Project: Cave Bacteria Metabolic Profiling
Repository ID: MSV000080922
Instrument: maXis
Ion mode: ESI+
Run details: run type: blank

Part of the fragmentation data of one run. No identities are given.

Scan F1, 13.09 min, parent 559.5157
M (5-25%): m/z 148.0670 / 178.7933 / 184.9830 / 232.0891 / 233.0765 / 257.0776 / 283.1564 / 302.1416 / 313.1725 / 343.2202 / 355.0215 / 373.2308 / 388.2319 / 393.3243 / 395.2386 / 419.3413 / 427.1314 / 440.8210 / 443.2237 / 443.3157 / 475.7718 / 490.2532 / 493.8365 / 513.5010 / 557.5293
S (25-60%): m/z 327.2244 / 557.4390
Vs (above 60% of base peak): m/z 559.5167

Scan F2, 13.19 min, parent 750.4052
W (below 5%): m/z 693.3432 / 713.3897
M (5-25%): m/z 712.3833
S (25-60%): m/z 710.3834 / 711.3803
Vs (above 60% of base peak): m/z 709.3809

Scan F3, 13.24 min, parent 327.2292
W (below 5%): m/z 98.9608 / 109.0980 / 131.0004 / 157.9875 / 185.8790 / 192.8699 / 199.8934 / 210.8885 / 235.8623 / 238.8947 / 254.9245 / 261.9044 / 307.1410
M (5-25%): m/z 159.0010 / 203.8746 / 216.8923 / 217.8860 / 218.8756 / 220.8700 / 228.8990 / 230.8659 / 233.9015 / 234.9020 / 243.8839 / 256.8918 / 281.2006 / 325.2094
Vs (above 60% of base peak): m/z 327.2284

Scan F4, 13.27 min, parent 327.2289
W (below 5%): m/z 98.9622 / 99.9533 / 105.0668 / 115.9640 / 176.1137 / 196.0943 / 199.0419 / 245.0286
M (5-25%): m/z 116.9743 / 118.9661 / 122.0537 / 129.9627 / 158.1850 / 158.9710 / 192.8702 / 210.8831 / 215.8909 / 217.8843 / 230.8691 / 233.8979 / 235.8923 / 236.9015 / 237.9367 / 238.8801 / 251.9096 / 281.1902 / 325.2141
Vs (above 60% of base peak): m/z 327.2288

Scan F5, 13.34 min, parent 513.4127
M (5-25%): m/z 90.9772 / 101.0683 / 136.0720 / 186.9919 / 208.8833 / 214.0748 / 222.9569 / 228.2353 / 245.0847 / 256.2276 / 256.2629 / 257.2584 / 259.1184 / 283.2636 / 291.8008 / 297.1252 / 299.2052 / 319.2275 / 325.1752 / 327.2226 / 328.2428 / 344.1219 / 347.1765 / 379.2609 / 490.0732 / 511.3057 / 511.3435
Vs (above 60% of base peak): m/z 513.4105

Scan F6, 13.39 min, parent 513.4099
M (5-25%): m/z 115.0764 / 116.9928 / 148.9998 / 181.9541 / 191.0475 / 217.0837 / 226.0901 / 230.1313 / 241.0590 / 256.2661 / 275.0208 / 283.2592 / 284.2678 / 316.2016 / 327.2223 / 328.2343 / 344.2268 / 353.0656 / 353.2524 / 355.2727 / 357.1860 / 363.7905 / 374.2335 / 379.3459 / 399.2123 / 443.0272 / 497.2541
Vs (above 60% of base peak): m/z 513.4112

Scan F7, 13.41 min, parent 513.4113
M (5-25%): m/z 151.1549 / 152.0090 / 169.0066 / 211.0897 / 235.0663 / 235.8227 / 256.2652 / 283.2637 / 284.3081 / 306.1978 / 314.1549 / 315.2162 / 319.8030 / 329.2367 / 340.1840 / 341.1841 / 343.2374 / 387.2106 / 389.3570 / 397.1261 / 443.1779 / 469.3812 / 470.3334 / 476.3094 / 480.2484 / 511.4719 / 511.5663
Vs (above 60% of base peak): m/z 513.4110

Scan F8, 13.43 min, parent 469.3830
M (5-25%): m/z 90.9753 / 124.0846 / 142.9956 / 152.9957 / 158.1524 / 191.0032 / 199.0238 / 201.0068 / 204.9118 / 225.1227 / 227.1943 / 229.0527 / 237.0972 / 298.3564 / 298.9850 / 301.2275 / 302.2142 / 304.1212 / 315.1843 / 333.1049 / 339.1768 / 342.2068 / 363.2105 / 364.1544 / 401.1447 / 466.5330 / 467.5380
Vs (above 60% of base peak): m/z 469.3862

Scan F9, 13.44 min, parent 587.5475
M (5-25%): m/z 104.0424 / 132.8954 / 151.1132 / 157.0221 / 219.0297 / 233.0925 / 246.0716 / 246.9676 / 255.0546 / 259.0990 / 299.2016 / 306.1698 / 315.1878 / 322.2388 / 325.2037 / 349.0729 / 369.2092 / 374.2334 / 377.1577 / 391.3361 / 391.8871 / 403.2016 / 419.2437 / 472.1843 / 523.2901 / 532.4467 / 585.3943
Vs (above 60% of base peak): m/z 587.5481

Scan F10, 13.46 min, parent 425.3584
M (5-25%): m/z 116.9712 / 117.1432 / 117.9578 / 124.0845 / 126.9685 / 128.9562 / 130.9989 / 148.9875 / 149.0967 / 153.0202 / 156.9772 / 160.9860 / 165.0213 / 173.0161 / 185.0104 / 186.0605 / 186.9753 / 189.0000 / 193.0539 / 193.1519 / 195.0693 / 198.9992 / 203.0225 / 211.0461 / 239.0354 / 256.0875 / 259.1149
Vs (above 60% of base peak): m/z 425.3604

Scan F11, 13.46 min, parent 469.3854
W (below 5%): m/z 175.0126 / 197.0723 / 207.0628 / 213.0405 / 227.0384 / 421.3380 / 428.2082 / 467.5361
M (5-25%): m/z 97.0748 / 153.0251 / 159.1087 / 174.9916 / 181.9513 / 184.9829 / 187.0107 / 189.0057 / 190.9964 / 327.2679 / 335.2100 / 337.1705 / 339.1835 / 367.7171 / 385.1672 / 399.2813 / 451.2187 / 466.5338 / 467.3578
Vs (above 60% of base peak): m/z 469.3860

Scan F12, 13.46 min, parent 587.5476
W (below 5%): m/z 329.2379 / 437.2304 / 542.4044 / 559.0148 / 562.3047
M (5-25%): m/z 165.0299 / 219.1414 / 259.0573 / 259.1981 / 261.1149 / 291.1489 / 315.1872 / 317.1847 / 325.2184 / 327.2271 / 346.2043 / 373.2291 / 417.2191 / 421.2474 / 454.2600 / 478.7549 / 495.5619 / 505.3401 / 557.2725 / 558.0283 / 580.2629 / 585.4738
Vs (above 60% of base peak): m/z 587.5464

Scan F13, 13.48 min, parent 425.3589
M (5-25%): m/z 121.1025 / 132.9952 / 141.0226 / 151.0816 / 152.9933 / 158.9929 / 159.0287 / 170.9947 / 172.9941 / 176.9906 / 177.0991 / 184.9874 / 199.0027 / 200.0359 / 217.0428 / 227.0567 / 241.0498 / 259.1024 / 267.1241 / 267.1761 / 287.1305 / 289.1448 / 355.1959 / 362.2056 / 377.2224 / 423.8148
S (25-60%): m/z 189.0043
Vs (above 60% of base peak): m/z 425.3625

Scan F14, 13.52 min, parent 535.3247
M (5-25%): m/z 90.9792 / 154.0500 / 184.9798 / 197.0420 / 213.0206 / 225.0694 / 232.0894 / 256.2437 / 261.1062 / 270.9185 / 272.9319 / 281.2000 / 282.0105 / 282.2943 / 293.2051 / 301.1513 / 318.7845 / 328.2417 / 333.2796 / 359.1879 / 365.2065 / 369.2480 / 375.9548 / 401.1513 / 420.1565 / 453.9979 / 503.0292
Vs (above 60% of base peak): m/z 535.3264

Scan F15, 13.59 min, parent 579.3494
M (5-25%): m/z 118.9617 / 119.9567 / 165.0886 / 169.0943 / 230.0979 / 250.1515 / 250.1829 / 257.1827 / 273.1349 / 277.1725 / 315.1524 / 327.0882 / 327.2308 / 343.2180 / 344.2579 / 355.9809 / 361.1865 / 373.2352 / 383.2425 / 411.3164 / 420.0090 / 427.1518 / 437.1930 / 445.0625 / 511.1388 / 516.9931 / 536.3062
Vs (above 60% of base peak): m/z 579.3494

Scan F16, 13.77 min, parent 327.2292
M (5-25%): m/z 115.9661 / 117.9595 / 118.9661 / 128.9653 / 133.9815 / 140.9894 / 186.2243 / 192.8720 / 202.8718 / 203.8519 / 203.9001 / 210.8812 / 215.0877 / 215.8880 / 216.8889 / 217.8839 / 220.8633 / 222.8639 / 230.8685 / 233.9014 / 235.8978 / 238.8849 / 243.8843 / 245.8795 / 256.8929 / 261.8907
S (25-60%): m/z 325.2126
Vs (above 60% of base peak): m/z 327.2284

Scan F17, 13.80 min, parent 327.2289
W (below 5%): m/z 118.9689 / 131.0868 / 140.0704 / 144.0911 / 161.0932 / 182.1096 / 202.8712 / 205.8862 / 228.8999 / 230.8667 / 237.1432 / 240.1432 / 251.8882 / 256.8963 / 270.8011
M (5-25%): m/z 115.9599 / 192.8746 / 201.0238 / 210.8860 / 215.8903 / 217.8857 / 233.9026 / 234.9144 / 238.8748 / 240.8769 / 261.8945 / 325.2107
Vs (above 60% of base peak): m/z 327.2278

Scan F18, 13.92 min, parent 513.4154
M (5-25%): m/z 151.1183 / 171.0049 / 172.1323 / 205.0515 / 227.0657 / 233.0290 / 253.0051 / 256.2686 / 266.1245 / 267.1827 / 283.2669 / 284.2714 / 285.2710 / 301.1546 / 303.9863 / 305.2387 / 313.1658 / 323.1533 / 343.1566 / 343.2217 / 356.2628 / 358.1637 / 401.2725 / 428.1554 / 444.1579 / 466.3159 / 469.3815
Vs (above 60% of base peak): m/z 513.4095

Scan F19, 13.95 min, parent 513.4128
M (5-25%): m/z 156.0200 / 195.9635 / 213.0212 / 243.1467 / 256.2681 / 273.1451 / 274.8033 / 282.8922 / 283.2628 / 284.2679 / 299.1907 / 303.2277 / 305.2479 / 327.2237 / 333.2067 / 337.1259 / 343.2235 / 344.2250 / 357.2838 / 367.1346 / 375.2447 / 377.2969 / 379.8223 / 437.1228 / 443.1528 / 465.2947 / 497.1744
Vs (above 60% of base peak): m/z 513.4106

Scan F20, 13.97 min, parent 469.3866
M (5-25%): m/z 77.0355 / 131.0004 / 136.0743 / 167.0766 / 175.0286 / 184.8885 / 185.9197 / 190.1225 / 193.0002 / 200.8604 / 213.0117 / 222.0822 / 283.0594 / 288.1216 / 315.2022 / 323.1103 / 329.1697 / 343.2214 / 363.1464 / 422.2570 / 423.2297 / 425.1990 / 429.1758 / 466.2385 / 466.5346 / 467.2701 / 467.5383
Vs (above 60% of base peak): m/z 469.3839
